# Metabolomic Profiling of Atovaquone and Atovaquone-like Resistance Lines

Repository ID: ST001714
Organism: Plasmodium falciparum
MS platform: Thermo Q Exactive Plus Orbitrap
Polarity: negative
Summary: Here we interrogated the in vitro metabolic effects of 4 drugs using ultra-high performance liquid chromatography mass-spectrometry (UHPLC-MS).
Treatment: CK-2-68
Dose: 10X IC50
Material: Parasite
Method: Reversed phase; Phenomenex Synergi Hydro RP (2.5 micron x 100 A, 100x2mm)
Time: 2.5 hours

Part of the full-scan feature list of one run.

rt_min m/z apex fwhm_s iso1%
14.51 358.224 3.1e5 12 -
14.51 159.086 1.8e5 6 -
14.51 159.138 1.3e5 3 -
14.52 159.123 4.2e5 5 10
14.52 239.090 2.2e5 10 -
14.52 317.197 2.0e5 6 19
14.52 159.079 1.4e5 4 -
14.52 306.077 1.4e5 15 -
14.52 159.126 1.2e5 3 -
14.52 356.147 1.1e5 7 -
14.52 255.091 1.0e5 4 -
14.52 359.171 1.0e5 7 -
14.52 670.831 9.6e4 6 -
14.53 158.091 3.9e5 16 -
14.53 159.083 2.6e5 2 -
14.53 465.230 2.1e5 12 -
14.53 159.128 1.7e5 6 -
14.55 360.130 6.9e5 8 17
14.55 315.182 2.1e5 6 -
14.55 670.329 1.0e5 7 -
14.55 337.164 9.7e4 6 -
14.56 603.262 3.7e5 6 32
14.56 397.060 1.6e5 6 -
14.57 453.213 5.6e5 6 27
14.57 123.618 4.1e5 7 -
14.57 401.182 2.4e5 6 28
14.57 446.349 2.0e5 10 23
14.57 595.276 1.9e5 6 42
14.57 231.087 1.9e5 8 -
14.57 237.074 1.2e5 8 -
14.57 179.471 1.0e5 8 -
14.58 584.381 6.3e5 5 32
14.58 344.143 3.9e5 6 -
14.58 439.159 3.8e5 8 22
14.58 512.323 2.3e5 7 -
14.58 429.086 1.8e5 8 24
14.58 655.298 1.6e5 5 30
14.59 395.111 2.7e5 9 -
14.60 327.179 5.1e5 8 18
14.60 303.076 1.3e5 9 -
14.60 213.075 1.1e5 8 -
14.61 159.083 1.4e5 8 -
14.61 309.093 9.8e4 8 -
14.61 390.250 9.0e4 10 -
14.62 291.182 4.6e5 6 14
14.62 251.112 2.5e5 10 -
14.62 313.163 1.7e5 5 -
14.62 313.183 1.5e5 8 -
14.62 191.092 1.3e5 31 -
14.63 432.333 1.0e5 6 -
14.63 304.213 9.3e4 9 -
14.64 198.114 3.1e5 39 -
14.64 191.090 2.0e5 9 -
14.64 189.094 1.7e5 9 -
14.64 344.208 1.3e5 8 -
14.64 245.120 9.8e4 9 -
14.65 374.255 5.2e5 11 22
14.65 258.098 2.4e5 8 -
14.65 226.070 2.2e5 8 -
14.65 250.115 1.3e5 10 -
14.68 143.108 3.6e5 10 10
14.68 143.071 3.5e5 11 9
14.68 344.183 1.3e5 7 -
14.68 285.255 1.2e5 9 -
14.68 389.266 1.1e5 10 -
14.69 214.145 1.8e5 12 -
14.69 243.171 1.7e5 13 19
14.70 111.082 7.0e5 8 9
14.70 224.129 3.0e5 9 13
14.70 316.213 2.2e5 9 -
14.70 403.282 1.6e5 10 25
14.70 333.192 1.2e5 8 -
14.71 274.166 5.0e5 13 14
14.71 402.250 1.5e5 8 25
14.72 238.072 2.4e5 6 9
14.72 632.096 2.1e5 6 23
14.72 230.140 1.8e5 12 -
14.72 493.095 1.4e5 7 32
14.72 279.148 1.4e5 8 -
14.72 196.134 1.3e5 12 -
14.73 264.137 4.4e5 8 14
14.73 160.935 1.8e5 14 -
14.73 305.551 9.8e4 6 -
14.75 225.113 5.0e5 8 13
14.75 188.093 1.8e5 10 -
14.75 259.166 1.5e5 8 -
14.75 294.170 1.2e5 6 -
14.75 254.067 1.1e5 7 -
14.75 128.108 9.0e4 5 -
14.76 359.125 6.5e5 7 -
14.76 495.223 1.2e5 8 -
14.77 242.213 2.9e5 10 15
14.77 459.246 2.5e5 5 24
14.77 536.236 1.4e5 7 -
14.77 485.097 1.0e5 7 34
14.78 421.162 1.1e5 8 -
14.79 116.929 4.5e5 15 -
14.79 233.103 1.1e5 34 -
14.79 442.208 4.4e5 6 23
14.79 369.189 2.0e5 6 17
14.79 197.082 1.0e5 17 -
14.80 323.131 3.0e5 9 -
14.80 540.354 1.0e5 6 -
14.81 595.276 6.7e5 6 37
14.81 401.182 6.6e5 7 20
14.81 512.323 5.5e5 7 34
14.81 172.070 4.3e5 2 -
14.81 159.066 4.1e5 2 -
14.81 163.061 4.0e5 6 -
14.81 455.229 3.7e5 6 27
14.81 584.381 3.2e5 6 34
14.81 179.471 2.9e5 6 -
14.81 123.009 2.8e5 7 -
14.81 217.072 2.2e5 14 -
14.81 171.103 1.8e5 14 -
14.81 379.137 1.7e5 7 -
14.81 615.283 1.3e5 6 34
14.81 427.197 1.2e5 5 -
14.81 484.255 1.0e5 7 -
14.81 373.150 9.2e4 6 -
14.82 453.213 6.1e5 5 24
14.82 655.298 5.1e5 5 38
14.82 602.266 3.3e5 5 -
14.82 189.077 3.1e5 4 11
14.82 487.218 2.7e5 5 25
14.82 387.166 2.1e5 7 20
14.82 399.166 1.5e5 6 -
14.82 371.171 1.4e5 7 -
14.82 498.087 1.2e5 6 50
14.82 901.405 1.1e5 6 58
14.82 515.145 1.1e5 8 -
14.82 219.087 9.8e4 12 -
14.83 538.266 1.7e5 5 27
14.83 169.051 1.6e5 7 -
14.83 328.250 1.5e5 12 -
14.83 621.273 1.1e5 6 -
14.83 356.197 9.1e4 5 -
14.84 457.208 6.1e5 5 21
14.84 111.082 4.1e5 8 -
14.84 469.208 2.0e5 5 -
14.84 180.034 1.9e5 7 -
14.84 485.239 1.4e5 5 34
14.84 204.124 1.2e5 18 -
14.85 196.025 3.7e5 7 10
14.85 538.627 2.8e5 4 51
14.85 357.221 1.8e5 4 -
14.85 299.150 1.0e5 7 -
14.86 389.556 3.5e5 6 32
14.86 479.178 1.5e5 5 23
14.86 523.168 1.1e5 6 -
14.87 125.061 1.0e5 9 -
14.88 175.036 3.8e5 10 -
14.88 137.024 3.1e5 7 -
14.88 468.224 2.9e5 12 27
14.88 362.602 2.6e5 5 32
14.88 397.060 2.4e5 6 -
14.88 240.124 1.8e5 12 -
14.88 381.558 9.4e4 5 -
14.89 465.982 7.1e5 7 10
14.89 503.959 1.6e5 5 -
14.89 289.010 1.5e5 7 -
14.90 305.045 3.8e5 17 -
14.90 337.035 1.4e5 5 -
14.91 396.994 3.8e5 5 -
14.91 140.072 3.7e5 6 -
14.91 354.984 2.8e5 7 -
14.91 202.109 2.8e5 14 -
14.91 264.907 2.8e5 3 -
14.91 203.093 2.4e5 7 -
14.91 402.011 1.9e5 9 -
14.91 116.921 1.9e5 27 -
14.91 234.090 1.1e5 8 -
14.91 161.082 1.0e5 39 -
14.92 129.056 4.2e5 5 -
14.92 189.077 3.9e5 10 -
14.92 354.975 3.9e5 5 -
14.92 547.733 3.8e5 7 52
14.92 118.992 2.9e5 2 -
14.92 168.103 2.7e5 9 -
14.92 266.152 2.6e5 7 15
14.92 314.234 2.6e5 7 19
14.92 142.124 2.1e5 13 -
14.92 290.198 1.7e5 11 -
14.92 278.116 1.3e5 7 -
14.92 117.929 1.3e5 14 -
14.92 353.030 1.1e5 5 -
14.92 261.135 1.1e5 7 -
14.92 272.223 1.0e5 8 -
14.92 399.920 9.9e4 5 -
14.92 731.942 9.6e4 5 -
14.92 645.014 9.3e4 7 -
14.93 364.877 4.8e5 13 12
14.93 264.995 3.8e5 10 -
14.93 747.937 3.3e5 6 16
14.93 205.072 1.4e5 7 -
14.93 294.962 9.5e4 7 -
14.94 362.920 7.0e5 9 5
14.94 534.197 2.5e5 7 27
14.94 574.875 1.2e5 10 -
14.94 282.207 1.1e5 14 -
